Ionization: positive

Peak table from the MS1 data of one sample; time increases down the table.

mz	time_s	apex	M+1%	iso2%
998.624	203	8.6e3	-	-
231.910	203	5.4e3	-	-
610.744	203	3.5e3	-	-
998.751	203	7.1e3	-	-
727.161	203	4.7e3	-	-
126.990	203	4.3e3	-	-
341.129	203	3.9e3	-	-
998.879	203	6.6e3	-	-
726.911	203	5.4e3	-	-
655.954	204	1.2e4	-	-
819.693	204	1.1e4	57	-
656.160	204	1.0e4	-	-
922.506	204	6.6e3	-	-
655.756	204	6.6e3	-	-
656.357	204	6.5e3	-	-
819.441	204	6.2e3	157	-
663.742	204	3.9e3	-	-
656.558	204	3.8e3	-	-
922.620	204	6.5e3	-	-
922.389	204	4.2e3	105	-
887.836	204	3.8e3	-	-
663.541	204	3.7e3	-	-
203.063	206	1.4e4	14	-
202.013	206	4.4e3	-	-
257.975	206	4.2e3	-	-
805.184	206	5.6e3	24	-
218.974	206	3.8e3	-	-
272.936	206	7.8e3	-	-
805.386	206	6.8e3	-	-
805.587	206	5.8e3	-	-
257.979	207	4.2e3	-	-
231.907	208	6.2e3	-	-
218.977	208	3.9e3	-	-
580.972	208	5.5e3	102	-
298.046	208	3.9e3	-	-
563.120	208	6.2e3	-	-
469.439	208	3.9e3	-	-
562.918	208	3.6e3	-	-
573.279	208	3.6e3	60	-
229.142	209	4.6e3	-	-
199.188	209	4.6e3	-	-
563.321	209	4.0e3	-	-
304.247	209	8.6e3	-	-
835.001	209	5.1e3	-	-
236.999	210	5.3e3	-	-
331.210	210	8.6e3	22	-
177.954	211	5.9e3	-	-
98.985	211	5.0e3	-	-
126.990	211	4.5e3	-	-
646.091	211	3.8e3	-	-
198.940	211	1.8e4	-	-
188.919	211	1.3e4	-	-
231.908	211	9.6e3	-	-
280.097	211	8.1e3	-	-
273.954	211	6.4e3	-	-
100.112	211	5.9e3	-	-
239.966	211	8.2e3	-	-
90.526	211	3.7e3	-	-
193.130	212	4.2e3	-	-
712.047	213	4.6e3	134	-
298.040	213	4.4e3	-	-
686.359	213	5.9e3	-	-
712.376	213	4.9e3	-	-
678.576	214	2.5e4	-	-
847.962	214	2.1e4	60	-
678.773	214	2.1e4	-	-
678.977	214	1.6e4	-	-
678.370	214	1.3e4	-	-
847.710	214	1.0e4	166	-
679.177	214	7.6e3	-	-
857.449	214	4.5e3	66	-
686.761	214	3.6e3	-	-
686.160	214	7.0e3	-	-
286.200	214	4.6e3	-	-
686.564	214	3.9e3	-	-
695.881	216	2.4e4	77	-
476.908	216	1.4e4	71	-
706.870	216	1.1e4	77	-
714.857	216	1.0e4	69	-
613.343	216	8.2e3	59	-
218.974	216	3.7e3	-	-
236.168	216	6.2e3	-	-
464.193	216	4.9e3	-	-
149.059	217	1.5e4	10	-
295.050	217	4.6e3	-	-
199.132	217	6.8e3	-	-
217.104	217	5.2e3	-	-
646.574	218	1.7e4	43	-
861.762	218	6.6e3	-	-
862.093	218	4.7e3	-	-
646.321	218	1.1e4	110	-
312.152	218	5.4e3	-	-
736.394	219	3.6e3	-	-
788.931	219	5.6e3	53	-
184.002	219	1.4e4	-	-
331.203	219	6.6e3	-	-
234.203	219	4.2e3	-	-
257.975	219	4.1e3	-	-
768.260	219	4.0e3	101	-
236.999	220	5.8e3	-	-
255.945	220	1.5e4	-	-
743.729	221	1.0e4	-	-
892.066	221	5.8e3	-	-
884.883	221	3.2e4	-	-
884.480	221	2.9e4	16	-
737.736	221	2.4e4	-	-
885.078	221	2.2e4	-	-
737.069	221	1.2e4	49	-
884.281	221	1.2e4	-	-
885.279	221	1.1e4	-	-
892.265	221	8.1e3	31	-
743.559	221	7.8e3	111	-
744.060	221	6.0e3	-	-
272.936	222	8.0e3	-	-
126.994	222	4.7e3	-	-
835.810	222	4.0e3	-	-
759.570	222	3.7e3	-	-
680.005	222	4.1e3	123	-
272.933	223	8.5e3	-	-
692.989	223	4.4e3	-	-
257.979	223	4.5e3	-	-
784.581	223	3.6e3	-	-
814.639	224	3.5e3	-	-
337.227	225	1.2e4	25	-
891.038	225	1.1e4	-	-
742.703	225	9.3e3	68	-
272.936	225	8.3e3	-	-
742.872	225	8.1e3	-	-
743.199	225	4.0e3	-	-
891.240	225	1.1e4	-	-
326.084	225	8.3e3	-	-
890.847	225	7.4e3	-	-
891.432	225	7.2e3	-	-
837.253	226	5.0e3	-	-
126.990	226	4.5e3	-	-
749.765	226	7.4e3	-	-
749.969	226	7.2e3	-	-
750.162	226	7.0e3	-	-
837.658	226	5.7e3	-	-
750.373	226	5.2e3	-	-
756.750	226	5.1e3	-	-
937.209	226	4.2e3	-	-
936.955	226	4.1e3	113	-
853.456	226	7.9e3	-	-
773.162	226	6.8e3	71	-
773.411	226	6.4e3	-	-
893.240	226	6.3e3	-	-
765.407	226	5.9e3	135	-
918.286	226	5.8e3	32	-
653.361	226	5.7e3	-	-
892.990	226	5.7e3	81	-
653.217	226	5.7e3	-	-
853.262	226	5.3e3	-	-
853.660	226	4.9e3	-	-
747.406	226	4.5e3	-	-
772.912	226	4.2e3	53	65
659.066	226	3.7e3	-	-
907.900	226	3.6e3	-	-
914.694	227	2.9e4	-	-
761.580	227	2.8e4	57	-
913.692	227	2.8e4	-	-
768.237	227	2.2e4	-	-
768.070	227	1.7e4	113	-
921.684	227	1.6e4	-	-
921.884	227	1.4e4	-	-
768.573	227	1.3e4	-	-
921.478	227	1.3e4	-	-
922.082	227	1.2e4	-	-
658.636	227	9.4e3	-	-
765.578	227	8.2e3	91	-
918.686	227	7.8e3	-	-
658.779	227	7.8e3	-	-
918.482	227	6.8e3	-	-
658.491	227	6.3e3	-	-
768.905	227	5.9e3	-	-
922.286	227	5.8e3	-	-
658.919	227	5.6e3	-	-
653.071	227	5.4e3	-	-
918.885	227	5.4e3	-	-
747.210	227	5.1e3	-	-
929.278	227	5.0e3	-	-
747.417	227	4.9e3	-	-
780.553	227	4.9e3	47	-
934.006	227	4.3e3	-	-
774.559	227	4.0e3	-	-
774.734	227	4.0e3	-	-
788.754	227	3.8e3	142	-
933.757	227	3.8e3	89	-
834.428	227	3.6e3	-	-
767.903	227	6.1e3	-	-
921.279	227	4.7e3	-	-
929.267	227	4.7e3	-	-
929.469	227	4.1e3	-	-
926.276	227	3.9e3	-	-
279.092	227	7.9e3	-	-
658.351	227	4.1e3	-	-
385.147	228	1.8e4	17	-
665.135	228	4.0e3	-	-
664.935	228	3.7e3	-	-
686.775	228	8.9e3	-	-
